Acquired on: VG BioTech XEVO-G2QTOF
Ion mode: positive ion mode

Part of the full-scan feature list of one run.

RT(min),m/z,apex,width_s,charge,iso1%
1.57,170.082,1.2e2,3,-,-
1.57,291.953,3.0e2,1,-,-
1.57,184.986,1.4e2,7,-,-
1.57,123.057,1.1e2,1,-,-
1.58,309.089,1.7e2,1,-,-
1.58,233.979,1.1e2,3,-,-
1.58,147.072,1.4e2,1,-,-
1.59,263.958,1.7e2,6,-,-
1.59,153.127,1.7e2,2,-,-
1.59,201.956,1.2e2,1,-,-
1.59,291.947,1.2e2,3,-,-
1.60,160.110,1.3e2,3,-,-
1.60,302.062,1.2e2,2,-,-
1.61,228.967,1.4e2,6,-,-
1.63,201.960,1.7e2,4,-,-
1.63,148.062,1.7e2,5,-,-
1.63,147.930,1.6e2,4,-,-
1.65,159.965,1.4e2,6,-,-
1.66,228.128,3.1e2,2,-,-
1.66,136.074,1.4e2,3,-,-
1.66,223.061,1.2e2,4,-,-
1.67,228.122,2.6e2,7,-,-
1.67,157.009,1.4e2,3,-,-
1.67,111.007,1.2e2,1,-,-
1.67,157.015,1.8e2,3,-,-
1.68,138.999,1.4e2,2,-,-
1.68,203.954,1.2e2,2,-,-
1.68,169.977,1.2e2,3,-,-
1.70,143.956,2.0e2,2,-,-
1.70,139.006,1.2e2,2,-,-
1.70,228.117,1.8e2,2,-,-
1.71,148.060,1.7e2,8,-,-
1.72,244.084,1.6e2,5,-,-
1.72,118.943,1.3e2,3,-,-
1.72,190.071,1.6e2,5,-,-
1.73,116.072,1.7e2,5,-,-
1.73,332.133,1.6e2,2,-,-
1.73,148.065,1.3e2,2,-,-
1.74,139.002,1.9e2,4,-,-
1.74,229.127,1.6e2,2,-,-
1.74,332.139,1.5e2,3,-,-
1.74,186.953,1.4e2,3,-,-
1.74,101.023,3.1e2,5,-,-
1.74,319.211,3.1e2,3,1,28
1.75,277.074,1.4e2,2,-,-
1.75,130.045,3.6e2,5,-,-
1.75,230.985,1.8e2,4,-,-
1.76,330.059,2.3e2,4,-,-
1.76,189.955,1.2e2,4,-,-
1.77,136.075,2.8e2,4,-,-
1.80,221.092,3.3e2,4,-,-
1.80,182.983,2.3e2,6,-,-
1.80,307.583,1.3e2,4,-,-
1.81,169.978,2.1e2,8,-,-
1.81,291.954,1.6e2,2,-,-
1.81,113.962,1.5e2,3,-,-
1.81,166.073,1.3e2,6,-,-
1.82,147.077,1.6e2,7,-,-
1.82,138.090,1.5e2,5,-,-
1.82,241.151,1.4e2,7,-,-
1.82,613.164,1.7e2,2,-,-
1.82,176.091,1.2e2,3,-,-
1.84,308.082,2.5e2,3,-,-
1.84,314.161,1.4e2,3,-,-
1.84,278.127,1.3e2,5,-,-
1.84,111.021,1.3e2,6,-,-
1.85,116.069,3.2e2,7,-,-
1.85,137.067,1.4e2,2,-,-
1.86,110.020,1.2e2,3,-,-
1.88,176.035,2.8e2,5,-,-
1.88,186.080,1.2e2,2,-,-
1.88,96.959,1.2e2,2,-,-
1.89,186.956,3.4e2,7,-,-
1.89,186.960,2.3e2,3,-,-
1.90,308.086,3.4e2,4,-,-
1.90,284.096,2.3e2,4,-,-
1.91,186.073,1.7e2,2,-,-
1.91,200.167,1.6e2,3,-,-
1.91,284.101,2.6e2,5,-,-
1.91,198.153,2.5e2,3,-,-
1.91,200.162,1.5e2,3,-,-
1.91,169.972,1.2e2,5,-,-
1.91,153.054,1.1e2,5,-,-
1.91,89.505,1.1e2,6,-,-
1.94,113.960,1.7e2,3,-,-
1.95,171.990,2.0e2,5,-,-
1.95,169.979,1.7e2,3,-,-
1.95,148.064,1.6e2,4,-,-
1.95,232.978,2.1e2,2,-,-
1.95,188.089,1.8e2,5,-,-
1.95,147.073,1.4e2,3,-,-
1.95,229.159,1.3e2,5,-,-
1.96,204.984,2.8e2,5,-,-
1.96,325.140,2.8e2,4,-,-
1.96,337.093,2.4e2,3,1,37
1.96,217.955,1.8e2,3,-,-
1.96,468.051,1.4e2,1,-,-
1.96,141.110,1.4e2,4,-,-
1.96,159.962,1.3e2,7,-,-
1.96,325.136,2.8e2,3,-,-
1.96,138.052,1.3e2,7,-,-
1.97,181.047,1.6e2,6,-,-
1.97,300.106,1.5e2,2,-,-
1.97,337.082,1.2e2,2,-,-
1.98,308.090,3.6e2,4,1,22
1.98,116.050,2.6e2,3,-,-
1.98,189.122,1.2e2,3,-,-
1.98,139.039,2.1e2,5,-,-
1.98,217.069,1.8e2,7,-,-
1.98,138.056,1.8e2,2,-,-
1.99,467.054,3.4e2,4,1,42
2.00,147.075,2.9e2,3,-,-
2.00,175.085,1.8e2,3,-,-
2.01,203.079,2.8e2,3,-,-
2.01,409.052,2.6e2,6,-,-
2.01,157.049,2.3e2,9,-,-
2.01,111.042,1.7e2,4,-,-
2.01,165.058,1.3e2,4,-,-
2.02,313.096,3.4e2,3,-,-
2.02,221.087,2.8e2,3,-,-
2.02,409.057,1.8e2,3,-,-
2.02,165.053,2.5e2,3,-,-
2.02,410.160,2.1e2,4,-,-
2.02,291.073,1.2e2,4,-,-
2.03,412.071,2.3e2,3,-,-
2.03,410.154,1.8e2,2,-,-
2.03,148.061,1.5e2,5,-,-
2.03,291.081,1.4e2,4,-,-
2.04,411.074,2.9e2,3,-,-
2.04,181.045,1.3e2,5,-,-
2.05,141.954,1.8e2,4,-,-
2.05,411.059,3.0e2,3,-,-
2.05,116.069,2.3e2,5,-,-
2.05,194.072,1.3e2,4,-,-
2.06,320.019,3.2e2,4,-,-
2.06,129.054,2.2e2,5,-,-
2.06,147.066,1.9e2,4,-,-
2.06,166.085,1.2e2,7,-,-
2.09,184.985,1.6e2,5,-,-
2.09,130.049,2.4e2,9,-,-
2.10,113.964,1.8e2,9,-,-
2.10,199.987,1.5e2,9,-,-
2.10,182.965,1.2e2,1,-,-
2.10,169.978,2.8e2,4,-,-
2.10,180.088,1.9e2,4,-,-
2.10,166.072,1.7e2,4,-,-
2.10,166.089,1.3e2,1,-,-
2.11,141.960,2.7e2,5,-,-
2.11,259.132,1.2e2,1,-,-
2.12,202.949,3.5e2,2,-,-
2.12,110.020,3.2e2,3,-,-
2.12,209.045,1.5e2,2,-,-
2.12,286.141,1.2e2,3,-,-
2.13,127.571,1.7e2,4,-,-
2.13,150.077,3.1e2,2,-,-
2.13,346.151,1.3e2,2,-,-
2.14,171.991,2.7e2,5,-,-
2.14,159.962,1.6e2,2,-,-
2.14,142.124,2.2e2,2,-,-
2.14,308.086,2.1e2,2,-,-
2.14,173.072,1.6e2,2,-,-
2.14,230.948,1.1e2,2,-,-
2.15,345.142,3.1e2,2,-,-
2.15,154.991,1.4e2,4,-,-
2.15,156.961,1.4e2,2,-,-
2.15,337.094,1.1e2,3,-,-
2.15,98.985,1.3e2,2,-,-
2.15,286.133,1.3e2,2,-,-
2.15,96.961,1.3e2,1,-,-
2.15,147.076,1.9e2,1,-,-
2.15,156.966,1.6e2,3,-,-
2.15,131.070,1.4e2,1,-,-
2.16,342.189,2.2e2,1,-,-
2.16,157.052,1.4e2,1,-,-
2.16,307.082,1.9e2,3,-,-
2.16,353.087,1.2e2,4,-,-
2.17,186.952,2.2e2,3,-,-
2.17,148.061,1.3e2,3,-,-
2.17,158.001,1.2e2,8,-,-
2.18,169.975,2.8e2,3,-,-
2.18,139.037,2.7e2,3,-,-
2.18,321.096,2.1e2,2,-,-
2.18,111.044,1.4e2,4,-,-
2.18,159.962,1.1e2,1,-,-
2.18,182.986,3.1e2,3,-,-
2.18,141.957,3.0e2,9,-,-
2.18,286.135,1.1e2,2,-,-
2.19,129.053,1.8e2,2,-,-
2.19,390.142,1.2e2,1,-,-
2.19,286.126,1.2e2,2,-,-
2.19,467.044,2.2e2,2,-,-
2.19,171.988,1.2e2,1,-,-
2.20,147.065,2.7e2,4,-,-
2.20,129.056,2.4e2,2,-,-
2.20,139.045,1.4e2,1,-,-
2.20,371.098,2.4e2,2,-,-
2.20,467.056,2.4e2,4,-,-
2.21,333.095,1.3e2,2,-,-
2.21,138.052,2.7e2,2,-,-
2.21,248.139,1.3e2,2,-,-
2.21,129.016,1.3e2,3,-,-
2.21,118.085,1.2e2,2,-,-
2.21,179.033,1.2e2,4,-,-
2.22,111.019,3.3e2,1,-,-
2.22,206.047,1.6e2,2,-,-
2.22,123.044,1.1e2,1,-,-
2.22,159.961,1.1e2,4,-,-
2.22,356.103,1.8e2,3,-,-
2.23,138.056,3.0e2,3,-,-
2.23,337.092,1.2e2,6,-,-
2.24,355.096,3.3e2,3,-,-
2.24,154.989,2.0e2,4,-,-
2.24,112.018,1.2e2,5,-,-
2.26,186.982,1.2e2,4,-,-
2.27,107.048,1.3e2,2,-,-
2.28,103.053,2.1e2,3,-,-
2.28,158.072,3.0e2,3,-,-
2.28,168.090,1.9e2,2,-,-
2.28,135.570,1.4e2,2,-,-
2.28,192.065,1.1e2,5,-,-
2.29,135.066,3.6e2,3,-,-
2.29,163.036,2.6e2,3,-,-
2.29,237.088,2.3e2,2,-,-
2.30,428.196,3.1e2,3,-,-
2.30,517.143,1.3e2,2,-,-
2.30,199.991,1.3e2,5,-,-
2.30,542.236,1.2e2,2,-,-
2.31,127.075,2.3e2,3,-,-
2.31,153.126,1.7e2,4,-,-
2.31,206.043,1.3e2,1,-,-
2.31,195.996,1.1e2,3,-,-
2.32,100.076,1.7e2,3,-,-
2.32,206.049,1.2e2,3,-,-
2.32,129.017,1.1e2,8,-,-
2.33,130.050,1.9e2,4,-,-
2.34,136.112,2.7e2,2,-,-
2.34,251.142,2.1e2,4,-,-
2.34,415.098,1.6e2,1,-,-
2.34,184.987,1.2e2,4,-,-
2.34,202.950,3.4e2,7,-,-
2.34,171.991,2.1e2,4,-,-
2.35,198.084,1.5e2,5,-,-
2.35,169.963,1.3e2,3,-,-
2.35,154.990,2.3e2,7,-,-
2.35,112.017,1.9e2,1,-,-
2.35,130.047,1.1e2,2,-,-
2.36,308.100,1.5e2,2,-,-
2.36,158.002,1.8e2,2,-,-
2.36,148.060,1.2e2,2,-,-
2.36,182.985,3.2e2,9,-,-
2.36,113.962,1.6e2,8,-,-
2.36,158.081,1.2e2,2,-,-
2.37,219.134,1.4e2,1,-,-
2.37,188.958,1.3e2,2,-,-
2.37,199.990,1.2e2,1,-,-
2.38,221.091,1.9e2,4,-,-
2.38,153.126,1.2e2,4,-,-
2.38,112.017,1.9e2,6,-,-
2.38,307.085,1.3e2,2,-,-
2.39,169.974,3.0e2,3,-,-
2.39,130.050,2.3e2,5,-,-
2.39,169.047,2.2e2,4,-,-
2.39,154.986,1.6e2,6,-,-
2.39,127.074,1.6e2,3,-,-
2.39,158.120,1.5e2,4,-,-
2.39,110.020,2.7e2,4,-,-
2.39,111.017,1.9e2,6,-,-
2.42,251.138,3.4e2,7,-,-
2.42,221.603,1.9e2,3,-,-
2.42,199.987,1.2e2,4,-,-
2.43,128.952,3.3e2,6,-,-
2.44,158.081,2.3e2,7,-,-
2.44,402.570,1.2e2,3,-,-
2.44,366.085,1.2e2,5,-,-
2.44,710.211,1.2e2,3,-,-
2.44,747.138,3.1e2,6,-,-
2.44,481.212,2.4e2,3,-,-
2.44,355.148,1.6e2,3,-,-
2.44,245.083,1.4e2,2,-,-
2.44,408.010,1.9e2,2,-,-
2.44,481.202,1.6e2,2,-,-
2.45,141.957,3.0e2,7,-,-
2.45,736.657,2.0e2,4,-,-
2.45,308.094,1.6e2,2,-,-
2.45,297.073,1.3e2,3,-,-
2.46,692.208,3.4e2,3,-,-
2.46,171.993,2.3e2,15,-,-
2.46,283.167,2.1e2,2,-,-
2.46,736.673,1.4e2,5,-,-
2.46,763.124,1.2e2,4,-,-
2.47,707.198,3.3e2,5,-,-
2.47,762.110,3.3e2,5,1,60
2.47,726.218,2.8e2,5,-,-
2.47,181.051,2.3e2,2,-,-
2.47,193.070,2.3e2,5,-,-
2.47,129.054,1.9e2,5,-,-
2.47,157.049,1.8e2,5,-,-
2.47,735.645,1.4e2,3,-,-
2.47,660.185,1.3e2,3,-,-
2.47,760.101,1.2e2,4,-,-
2.48,327.105,2.6e2,4,-,-
2.48,353.092,2.6e2,4,-,-
2.48,382.060,2.3e2,4,-,-
2.48,736.152,2.1e2,4,1,59
2.48,374.069,2.1e2,5,-,-
2.48,1417.388,1.5e2,3,-,-
2.48,179.040,1.4e2,4,-,-
2.48,154.995,1.3e2,4,-,-
2.48,687.160,1.1e2,5,-,-
2.49,708.177,3.1e2,3,-,-
2.49,396.131,2.9e2,3,-,-
2.49,354.096,2.6e2,4,-,-
2.49,164.043,1.9e2,4,-,-
2.49,745.137,1.9e2,6,-,-
2.49,356.098,1.8e2,6,-,-
2.49,139.035,1.6e2,4,-,-
2.49,519.149,1.4e2,4,-,-
2.50,135.043,2.5e2,2,-,-
2.50,706.161,2.4e2,3,-,-
2.50,327.115,1.8e2,4,-,-
2.50,179.035,1.4e2,6,-,-
2.51,689.165,3.3e2,5,-,-
2.51,342.069,2.0e2,4,-,-
2.51,349.089,1.9e2,3,-,-
2.51,158.116,1.5e2,3,-,-
2.51,371.091,1.2e2,4,-,-
2.51,298.162,1.9e2,2,-,-
2.51,370.099,1.3e2,5,-,-
2.52,181.045,1.6e2,2,-,-
2.53,706.169,2.8e2,1,-,-
2.53,169.087,1.6e2,5,-,-
2.54,690.180,1.1e2,2,-,-
2.54,705.154,2.1e2,3,-,-
2.54,156.967,1.7e2,2,-,-
2.54,387.193,1.1e2,1,-,-
2.54,707.173,2.8e2,2,-,-
2.54,130.052,1.9e2,3,-,-
2.57,105.067,3.0e2,3,-,-
2.57,113.962,2.3e2,3,-,-
2.57,130.048,2.8e2,7,-,-
2.57,135.102,1.2e2,3,-,-
2.58,128.952,2.3e2,4,-,-
2.58,747.153,1.4e2,3,-,-
2.58,122.093,1.4e2,3,-,-
2.58,156.966,1.3e2,2,-,-
2.58,182.988,1.9e2,1,-,-
2.58,497.110,1.5e2,4,-,-
2.58,169.975,3.2e2,2,-,-
2.58,138.054,1.7e2,2,-,-
2.58,122.099,1.5e2,4,-,-
2.59,127.074,1.1e2,9,-,-
2.60,184.985,1.6e2,2,-,-
2.60,153.131,1.2e2,1,-,-
2.60,128.950,3.1e2,3,-,-
2.60,141.958,2.9e2,2,-,-
2.60,325.070,1.9e2,1,-,-
2.60,315.132,1.2e2,2,-,-
2.61,709.209,3.0e2,2,-,-
2.61,182.984,3.2e2,3,-,-
2.61,154.993,2.0e2,2,-,-
2.61,110.020,2.9e2,6,-,-
2.61,199.988,2.3e2,1,-,-
2.61,154.988,2.0e2,2,-,-
2.61,710.202,1.8e2,3,-,-
2.61,158.117,1.8e2,4,-,-
2.62,169.088,2.0e2,2,-,-
2.62,447.115,1.6e2,1,-,-
2.62,111.983,1.6e2,2,-,-
2.62,115.075,1.6e2,3,-,-
2.62,148.062,1.2e2,2,-,-
2.62,202.950,2.4e2,1,-,-
2.62,239.151,1.5e2,4,-,-
2.62,186.954,2.4e2,2,-,-
2.62,273.067,1.4e2,3,-,-
2.63,156.100,2.7e2,3,-,-
2.63,325.063,2.1e2,3,-,-
2.63,710.220,1.5e2,2,-,-
2.63,450.056,1.6e2,7,-,-
2.64,130.052,2.2e2,3,-,-
2.64,113.963,1.5e2,3,-,-
2.64,142.123,1.4e2,2,-,-
2.64,129.055,1.4e2,7,-,-
2.64,450.038,1.3e2,3,-,-
2.65,325.077,2.1e2,3,-,-
2.65,149.928,1.1e2,7,-,-
2.66,147.078,1.7e2,3,-,-
2.66,374.073,1.6e2,5,-,-
2.67,1114.186,2.7e2,5,1,64
2.67,761.092,1.9e2,3,-,-
2.67,1119.210,1.8e2,6,-,-
2.67,183.062,1.7e2,3,-,-
2.67,147.065,1.3e2,7,-,-
2.68,394.055,2.8e2,6,-,-
2.68,1471.281,2.8e2,5,1,38
2.68,135.043,2.8e2,6,-,-
2.68,1115.214,2.6e2,5,-,-
2.68,177.055,2.3e2,6,-,-
2.68,409.027,1.5e2,6,-,-
2.68,601.097,1.5e2,5,-,-
2.68,1063.297,1.4e2,5,-,-
